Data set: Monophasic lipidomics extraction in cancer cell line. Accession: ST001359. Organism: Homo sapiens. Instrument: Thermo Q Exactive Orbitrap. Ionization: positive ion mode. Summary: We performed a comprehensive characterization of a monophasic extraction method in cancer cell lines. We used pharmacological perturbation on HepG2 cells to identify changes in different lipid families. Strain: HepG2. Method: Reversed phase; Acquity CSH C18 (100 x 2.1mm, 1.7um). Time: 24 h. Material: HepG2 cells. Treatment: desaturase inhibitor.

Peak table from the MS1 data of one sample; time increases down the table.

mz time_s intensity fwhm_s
714.6042 644 5.1e5 5
840.6909 644 3.6e5 5
704.6673 644 3.1e5 4
1176.2120 644 3.0e5 5
1127.5813 644 2.7e5 5
1029.6033 644 2.5e5 6
628.6034 644 3.8e6 5
747.7351 644 1.4e6 5
846.5943 644 5.8e5 4
876.6850 644 5.1e5 5
812.6693 644 4.4e5 4
966.5590 644 2.3e5 5
830.6638 645 9.2e5 11
664.6347 646 4.1e5 5
947.6611 646 3.0e5 5
707.7036 647 4.9e6 5
721.7193 647 2.1e6 5
642.5805 647 1.7e6 5
849.6832 647 4.9e5 5
894.6949 647 3.0e5 8
982.7175 647 2.2e6 5
846.6737 647 1.7e6 5
850.6749 647 9.3e5 5
804.6488 647 4.7e5 5
688.5886 647 2.2e5 5
960.7358 648 3.8e6 5
1102.6765 648 5.2e5 5
1152.8000 648 4.1e5 4
942.7238 648 2.4e5 5
826.6690 648 1.0e6 6
1174.7815 648 3.2e5 4
992.7611 648 2.7e5 5
856.6799 649 7.6e5 7
1041.6036 649 6.3e5 6
811.6870 649 4.8e5 4
1133.5643 649 2.5e5 5
823.6665 649 2.5e6 5
943.6259 649 6.9e5 5
1161.5631 649 5.1e5 6
846.6233 649 2.7e5 16
1035.5872 649 2.4e5 5
833.7107 649 2.3e5 4
921.6445 650 2.0e6 5
800.6551 650 1.5e6 6
1139.5811 650 6.3e5 5
565.5201 651 8.5e5 6
725.4722 651 3.3e5 4
1188.0357 651 2.4e5 4
605.5129 651 2.2e6 4
600.5576 651 2.1e6 4
621.4871 651 2.9e5 4
327.2899 651 2.2e5 7
840.6917 652 7.0e5 5
862.6735 652 5.6e5 5
670.6356 652 5.3e5 5
626.5733 652 2.8e6 6
631.5286 652 2.2e6 6
669.5443 652 7.9e5 7
591.5363 652 7.3e5 6
832.6226 652 4.0e5 4
647.5024 653 3.1e5 6
751.4886 653 2.7e5 7
812.7234 653 2.4e5 10
776.6547 654 1.2e6 6
652.5891 654 9.4e5 7
657.5444 654 5.5e5 6
690.6047 654 3.7e5 8
814.6781 655 2.8e6 5
836.6598 655 2.2e6 4
782.6078 655 1.6e6 5
608.5992 655 1.0e6 5
796.6675 655 9.0e5 5
804.5896 655 4.3e5 4
812.6187 655 4.2e5 5
590.5888 655 3.6e5 5
824.7017 655 2.8e5 4
956.6191 655 2.4e5 4
664.6982 655 2.3e5 7
829.7179 656 1.4e6 5
677.6934 656 1.3e6 5
778.8142 656 9.3e5 5
709.7196 656 7.3e5 5
360.8843 656 4.1e5 27
1016.7635 656 3.6e5 5
644.5966 656 3.5e5 5
723.7353 656 2.9e5 5
1038.7447 656 2.8e5 5
764.7985 657 1.6e6 6
996.3116 657 9.5e5 4
831.6951 657 6.0e5 5
578.5860 657 3.1e5 5
790.7396 657 2.7e5 21
303.2257 657 2.4e5 41
1177.2132 657 2.3e5 4
683.7039 657 2.2e6 5
618.5807 657 1.2e6 5
640.6370 657 2.2e5 3
812.6968 658 1.7e6 5
697.7195 658 1.0e6 5
834.6770 658 6.4e5 5
680.7041 658 4.3e5 6
694.7198 658 2.8e5 6
798.6833 658 1.2e6 6
803.7011 658 1.0e6 5
820.6654 658 4.6e5 4
593.5998 658 3.3e5 6
846.7063 658 2.7e5 4
1012.7290 659 5.1e6 5
802.6711 659 1.5e6 5
1132.6885 659 1.3e6 5
972.7361 659 7.7e5 4
852.6850 659 7.3e5 5
624.6300 659 4.4e5 4
354.8672 659 3.4e5 39
878.7026 659 2.6e5 7
808.6651 660 3.4e6 5
666.6408 660 2.4e6 5
928.6246 660 2.9e5 5
688.6221 660 2.4e5 5
648.6301 661 1.7e6 7
894.6958 661 3.4e5 6
721.7195 662 2.6e6 4
822.6744 662 1.8e6 8
735.7354 662 1.6e6 4
452.8447 662 7.9e5 28
480.8440 662 5.4e5 27
392.9429 662 4.1e5 41
692.7628 662 3.6e5 27
430.8626 662 3.3e5 40
698.7800 662 3.0e5 22
910.6994 662 2.3e5 21
616.6038 662 3.8e6 5
640.6248 662 2.2e6 5
656.5963 662 9.7e5 4
859.2525 662 6.1e5 4
572.8042 662 5.2e5 28
670.7810 663 3.6e5 27
720.7614 663 2.6e5 26
824.6996 663 5.1e5 4
594.7862 663 4.7e5 27
962.7519 663 4.4e5 5
686.6066 663 4.0e5 5
373.9120 663 3.8e5 41
714.7454 663 2.9e5 26
984.7338 663 2.9e5 5
398.8407 663 2.9e5 28
376.8489 663 2.7e5 28
395.8940 663 2.4e5 39
664.6247 664 2.4e6 5
382.8663 664 2.0e6 28
262.9073 664 1.5e6 28
646.6143 664 1.4e6 5
829.7180 664 1.3e6 5
600.8032 664 8.6e5 26
474.8266 664 8.0e5 28
502.8257 664 6.5e5 26
496.8075 664 4.8e5 27
622.7848 664 4.7e5 25
868.6804 664 3.9e5 6
616.7687 664 3.5e5 26
812.7255 664 2.9e5 11
742.7438 664 2.4e5 19
834.7071 664 2.3e5 11
590.5883 665 4.9e6 5
695.7035 665 1.8e6 5
630.5806 665 1.1e6 5
709.7193 665 9.0e5 6
414.9251 665 2.7e5 29
341.3056 665 2.4e5 6
664.5890 665 3.6e6 5
669.5440 665 2.0e6 5
685.5174 665 3.6e5 5
690.6043 665 3.1e5 6
808.6232 666 4.7e5 5
940.6242 666 4.0e5 5
758.6074 666 3.5e5 6
820.6651 667 4.1e6 5
780.6718 667 1.6e6 5
830.7133 667 1.3e6 6
638.6094 667 7.2e5 5
852.6898 667 6.6e5 5
620.5988 667 5.2e5 5
825.6810 667 2.8e5 5
836.6392 667 2.4e5 5
660.6305 667 6.9e5 5
578.8221 667 2.2e5 21
716.6202 668 3.5e5 5
841.7165 669 5.2e6 6
996.7332 669 4.3e6 4
818.6645 669 2.9e6 5
1116.6924 669 1.0e6 4
956.7399 669 4.8e5 4
863.6986 669 2.2e5 6
634.6143 670 5.0e6 5
616.6037 670 1.4e6 4
721.7192 670 1.3e6 4
735.7350 670 6.1e5 4
656.5965 670 4.0e5 6
870.6950 671 2.3e6 7
610.6144 671 5.7e5 5
